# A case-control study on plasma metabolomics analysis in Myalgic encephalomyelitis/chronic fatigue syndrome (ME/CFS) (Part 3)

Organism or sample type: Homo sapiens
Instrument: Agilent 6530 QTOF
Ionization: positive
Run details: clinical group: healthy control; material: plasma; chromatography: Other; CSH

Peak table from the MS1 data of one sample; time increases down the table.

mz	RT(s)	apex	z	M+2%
368.270	742	6.4e3	-	-
1189.998	742	3.0e3	-	-
382.292	742	2.7e3	-	-
272.257	742	2.5e3	-	-
552.933	742	2.2e3	-	-
536.910	742	2.3e3	-	-
328.262	742	2.2e3	-	-
381.282	743	6.5e3	-	-
1389.173	743	5.0e3	1	96
388.260	743	2.5e3	-	-
255.236	743	8.9e3	1	-
578.947	743	3.7e3	-	-
406.261	743	2.5e3	-	-
160.086	743	2.3e3	-	-
524.880	743	2.3e3	-	-
450.348	743	2.2e3	-	-
153.138	744	5.4e3	-	-
254.822	744	2.1e3	-	-
281.265	744	2.1e3	-	-
249.253	745	3.7e3	-	-
136.065	745	3.5e3	-	-
242.121	745	3.3e3	-	-
394.232	745	2.6e3	-	-
187.059	745	2.4e3	-	-
664.461	745	2.1e3	-	-
521.889	745	2.1e3	-	-
464.373	745	8.4e3	-	-
487.384	745	2.1e3	-	-
252.226	746	7.2e3	-	-
545.931	746	3.2e3	-	-
473.367	746	2.3e3	-	-
261.147	746	2.2e3	-	-
242.224	746	6.2e3	-	-
606.973	746	6.0e3	-	-
501.401	747	3.0e3	-	-
235.238	747	2.8e3	-	-
229.109	747	2.8e3	-	-
263.266	747	2.4e3	-	-
300.147	748	4.4e3	-	-
534.904	748	2.1e3	-	-
551.630	748	2.9e3	-	-
338.339	748	2.9e3	-	-
408.245	748	2.8e3	-	-
521.893	748	2.3e3	-	-
435.320	749	4.1e3	-	-
338.233	749	3.1e3	-	-
266.241	749	2.3e3	-	-
187.064	749	2.3e3	-	-
122.123	749	2.2e3	-	-
436.329	750	2.5e3	-	-
473.371	750	2.1e3	-	-
177.127	751	2.5e3	-	-
269.250	751	3.6e3	-	-
315.230	751	3.2e3	-	-
353.253	751	2.8e3	-	-
545.929	751	2.5e3	-	-
338.237	751	2.5e3	-	-
766.580	751	2.4e3	-	-
592.957	752	8.0e3	-	-
238.211	752	7.3e3	-	-
300.143	752	4.4e3	-	-
578.940	752	3.5e3	-	-
249.249	752	3.0e3	-	-
536.910	752	2.4e3	-	-
134.142	752	2.2e3	-	-
160.087	752	2.9e3	-	-
328.266	752	2.8e3	-	-
272.265	752	2.4e3	-	-
283.263	753	3.5e3	-	-
256.819	753	2.8e3	-	-
383.325	753	2.6e3	-	-
406.252	754	3.1e3	-	-
159.031	754	2.7e3	-	-
281.165	754	3.3e3	-	-
393.289	755	3.9e3	-	-
254.821	755	2.3e3	-	-
408.246	755	2.6e3	-	-
524.879	755	2.6e3	-	-
481.397	755	2.2e3	-	-
159.026	756	2.7e3	-	-
408.151	756	2.2e3	-	-
229.106	756	3.1e3	-	-
778.607	757	2.5e3	-	-
606.975	757	5.4e3	1	21
390.284	757	4.3e3	-	-
593.957	757	3.9e3	-	-
544.921	757	2.7e3	-	-
532.901	758	7.9e3	-	-
486.355	758	7.6e3	-	-
153.138	758	6.3e3	-	-
533.905	758	4.6e3	-	-
435.321	758	4.3e3	-	-
263.082	758	3.6e3	-	-
536.915	758	2.8e3	-	-
487.382	758	2.6e3	-	-
195.219	758	2.5e3	-	-
766.588	758	2.2e3	-	-
262.054	758	2.2e3	-	-
346.304	758	4.3e3	-	-
304.300	758	3.8e3	-	-
134.100	759	8.0e3	-	-
534.446	759	7.3e3	-	-
249.252	759	6.4e3	-	-
263.268	759	5.6e3	-	-
522.596	759	4.9e3	-	-
360.359	759	4.6e3	-	-
419.310	759	4.5e3	-	-
545.934	759	4.0e3	-	-
126.106	759	3.7e3	-	-
312.362	759	3.4e3	-	-
344.230	759	3.4e3	-	-
449.330	759	3.3e3	-	-
696.649	759	2.9e3	-	-
414.182	759	2.8e3	-	-
340.391	759	2.7e3	-	-
388.258	759	7.8e3	-	-
413.265	759	4.3e3	-	-
668.620	759	3.9e3	-	-
235.235	759	3.6e3	-	-
151.099	759	3.4e3	-	-
305.159	759	2.8e3	-	-
242.121	760	8.0e3	-	-
216.921	760	3.2e3	-	-
219.204	760	2.7e3	-	-
174.190	760	2.5e3	-	-
159.037	760	2.4e3	-	-
258.103	761	8.2e3	-	-
214.089	761	6.5e3	-	-
411.180	761	4.9e3	1	-
317.113	761	4.9e3	-	-
140.075	761	3.5e3	-	-
150.094	761	3.5e3	-	-
258.101	761	7.5e3	-	-
224.132	762	3.6e3	-	-
139.056	762	2.7e3	-	-
255.232	763	6.2e3	-	-
165.112	763	4.2e3	-	-
205.189	763	3.3e3	-	-
272.270	764	4.5e3	-	-
166.103	764	2.7e3	-	-
125.101	764	7.7e3	-	-
219.206	765	2.2e3	-	-
167.016	766	2.5e3	-	-
352.109	766	4.5e3	-	-
924.023	766	4.0e3	-	-
228.211	766	3.3e3	-	-
551.634	766	3.2e3	-	-
189.057	766	2.2e3	-	-
218.120	767	2.4e3	-	-
214.093	767	5.3e3	-	-
168.118	767	3.1e3	-	-
454.236	767	2.3e3	-	-
506.420	768	3.1e3	-	-
140.072	768	2.7e3	-	-
200.075	769	5.6e3	-	-
368.423	769	3.8e3	-	-
217.108	769	3.5e3	-	-
550.626	769	6.1e3	1	-
419.315	769	3.6e3	-	-
299.253	769	2.1e3	-	-
162.114	770	3.9e3	-	-
224.131	770	3.3e3	-	-
173.077	770	2.6e3	-	-
150.104	770	2.5e3	-	-
420.317	770	2.2e3	-	-
255.233	770	4.7e3	-	-
301.144	770	4.6e3	-	-
332.326	770	3.0e3	-	-
127.077	770	2.9e3	-	-
239.149	771	8.4e3	-	-
135.083	771	4.8e3	-	-
140.083	771	2.5e3	-	-
189.056	771	2.8e3	-	-
276.196	771	2.4e3	-	-
301.147	772	5.2e3	-	-
283.260	772	3.9e3	-	-
204.122	772	2.5e3	-	-
152.056	772	2.8e3	-	-
139.122	773	4.2e3	-	-
150.108	773	2.7e3	-	-
133.144	773	2.6e3	-	-
214.093	774	3.9e3	-	-
130.103	774	4.4e3	-	-
217.104	774	3.6e3	-	-
411.183	774	2.7e3	-	-
388.252	774	2.3e3	-	-
390.281	774	2.3e3	-	-
125.091	775	6.6e3	-	-
283.264	775	3.7e3	-	-
258.100	775	7.2e3	-	-
241.220	775	4.4e3	-	-
224.126	775	2.7e3	-	-
383.331	775	2.4e3	-	-
120.092	776	2.8e3	-	-
240.227	776	2.2e3	-	-
272.149	776	2.9e3	-	-
152.049	777	4.1e3	-	-
184.986	778	2.2e3	-	-
214.089	778	5.8e3	-	-
256.173	778	2.7e3	-	-
380.277	778	2.5e3	-	-
167.014	779	7.7e3	-	-
301.144	779	4.7e3	-	-
255.233	779	5.1e3	-	-
406.132	779	2.4e3	-	-
139.122	781	3.7e3	-	-
924.015	781	3.7e3	-	-
136.068	782	3.3e3	-	-
352.109	782	2.8e3	-	-
246.242	782	2.9e3	-	-
411.189	782	2.2e3	-	-
214.191	782	2.2e3	-	-
283.261	783	4.6e3	-	-
167.012	783	8.6e3	-	-
301.295	783	2.6e3	-	-
146.153	783	2.2e3	-	-
272.260	784	4.7e3	-	-
253.236	784	3.2e3	-	-
218.125	784	2.8e3	-	-
546.918	784	2.1e3	-	-
383.326	784	2.3e3	-	-
256.173	785	3.4e3	-	-
196.124	785	3.2e3	-	-
301.289	785	2.2e3	-	-
135.082	786	5.2e3	-	-
276.197	786	3.3e3	-	-
406.131	786	2.8e3	-	-
352.108	786	2.6e3	-	-
200.075	787	6.2e3	-	-
272.264	787	5.1e3	-	-
150.104	787	3.0e3	-	-
144.113	787	2.7e3	-	-
173.080	787	2.6e3	-	-
163.099	787	2.2e3	-	-
242.124	788	5.1e3	-	-
231.140	789	2.1e3	-	-
241.216	789	3.8e3	-	-
217.107	789	3.0e3	-	-
152.048	789	3.0e3	-	-
131.081	789	2.6e3	-	-
133.140	789	2.5e3	-	-
222.114	790	3.7e3	-	-
748.039	790	2.7e3	1	-
154.119	790	2.4e3	-	-
380.279	790	3.3e3	-	-
308.208	790	2.6e3	-	-
391.284	791	4.1e3	-	-
383.331	791	2.8e3	-	-
138.125	791	5.4e3	-	-
239.147	792	5.5e3	-	-
218.119	792	3.0e3	-	-
308.204	792	2.7e3	-	-
783.494	792	2.5e3	-	-
253.233	793	3.4e3	-	-
390.285	793	2.5e3	-	-
344.222	793	2.1e3	-	-
246.239	793	3.0e3	-	-
217.108	794	2.8e3	-	-
140.074	795	2.6e3	-	-
276.199	795	3.5e3	-	-
123.085	795	2.5e3	-	-
390.280	795	2.1e3	-	-
231.142	796	2.3e3	-	-
388.250	796	2.5e3	-	-
301.145	797	5.5e3	-	-
189.109	797	2.2e3	-	-
133.139	798	2.2e3	-	-
125.091	798	6.9e3	-	-
301.293	798	2.2e3	-	-
270.021	799	2.2e3	-	-
276.196	799	3.7e3	-	-
145.082	799	2.2e3	-	-
426.198	800	2.6e3	-	-
130.100	800	3.1e3	-	-
218.124	800	3.0e3	-	-
173.080	800	2.6e3	-	-
224.132	801	2.8e3	-	-
127.080	802	2.5e3	-	-
246.238	802	2.2e3	-	-
200.074	803	6.2e3	-	-
352.107	803	2.4e3	-	-
323.196	803	5.8e3	-	-
366.265	803	4.9e3	-	-
145.085	803	2.8e3	-	-
301.289	803	2.5e3	-	-
391.289	803	2.8e3	-	-
206.096	803	2.5e3	-	-
272.262	804	5.5e3	-	-
380.279	804	3.4e3	-	-
214.192	804	2.1e3	-	-
139.120	804	4.3e3	-	-
168.118	804	3.4e3	-	-
231.141	804	2.2e3	-	-
189.057	805	2.6e3	-	-
383.330	805	2.3e3	-	-
302.145	805	2.1e3	-	-
125.088	806	5.9e3	-	-
271.225	806	2.3e3	-	-
242.119	807	5.3e3	-	-
136.066	807	2.6e3	-	-
237.168	808	2.3e3	-	-
280.162	809	6.1e3	-	-
218.122	809	2.4e3	-	-
324.207	809	2.4e3	-	-
164.116	809	2.4e3	-	-
301.291	809	2.1e3	-	-
239.148	810	8.6e3	-	-
168.120	810	4.3e3	-	-
263.081	810	3.6e3	-	-
426.199	810	3.1e3	-	-
390.284	810	3.0e3	-	-
208.119	810	2.3e3	-	-
344.222	810	2.3e3	-	-
258.099	810	8.6e3	-	-
162.114	810	5.8e3	-	-
196.129	810	3.4e3	-	-
173.077	810	2.9e3	-	-
447.345	810	2.9e3	-	-
478.384	810	2.9e3	-	-
272.147	810	2.3e3	-	-
217.105	811	2.9e3	-	-
301.144	812	7.6e3	-	-
419.315	812	7.4e3	-	-
130.102	812	5.2e3	-	-
304.307	812	3.2e3	-	-
127.078	812	2.2e3	-	-
228.106	812	5.0e3	-	-
136.069	812	3.3e3	-	-
302.150	813	2.3e3	-	-
125.086	814	7.1e3	-	-
214.090	814	4.7e3	-	-
253.234	814	2.9e3	-	-
255.231	815	5.0e3	-	-
237.173	815	2.3e3	-	-
380.279	816	4.5e3	-	-
139.121	816	3.6e3	-	-
253.238	816	2.9e3	-	-
206.097	816	2.6e3	-	-
125.093	817	7.4e3	-	-
222.114	817	2.9e3	-	-
383.326	817	2.5e3	-	-
224.130	818	2.7e3	-	-
218.124	818	2.6e3	-	-
154.117	818	2.1e3	-	-
138.125	818	5.6e3	-	-
308.205	818	2.4e3	-	-
130.102	819	4.0e3	-	-
255.234	819	4.0e3	-	-
549.926	819	2.9e3	-	-
453.224	819	2.6e3	-	-
162.118	820	3.1e3	-	-
140.081	821	2.6e3	-	-
302.146	821	3.6e3	-	-
783.495	821	2.2e3	-	-
246.241	822	3.3e3	-	-
352.248	822	2.1e3	-	-
226.211	823	3.1e3	-	-
212.190	823	3.0e3	-	-
163.101	823	2.5e3	-	-
237.174	824	3.1e3	-	-
217.109	824	2.8e3	-	-
179.121	824	2.3e3	-	-
162.113	825	3.8e3	-	-
324.199	825	3.4e3	-	-
139.122	826	4.0e3	-	-
350.252	826	3.8e3	-	-
367.268	826	2.7e3	-	-
383.330	826	2.5e3	-	-
168.118	826	2.7e3	-	-
276.200	827	3.7e3	-	-
136.074	827	3.0e3	-	-
218.122	827	2.3e3	-	-
157.111	827	2.3e3	-	-
302.145	828	2.8e3	-	-
453.231	828	2.7e3	-	-
212.194	828	2.8e3	-	-
125.090	829	7.3e3	-	-
228.105	829	3.1e3	-	-
145.086	829	2.1e3	-	-
218.119	830	2.8e3	-	-
167.094	830	2.7e3	-	-
272.261	831	5.9e3	-	-
136.066	831	3.1e3	-	-
246.239	831	2.3e3	-	-
222.114	832	2.5e3	-	-
390.283	832	2.7e3	-	-
256.175	834	3.5e3	-	-
301.288	834	3.4e3	-	-
228.109	834	3.4e3	-	-
168.115	834	3.3e3	-	-
144.114	834	2.4e3	-	-
415.207	834	2.4e3	-	-
189.060	835	2.3e3	-	-
140.075	835	4.0e3	-	-
350.300	835	3.8e3	-	-
207.126	835	2.7e3	-	-
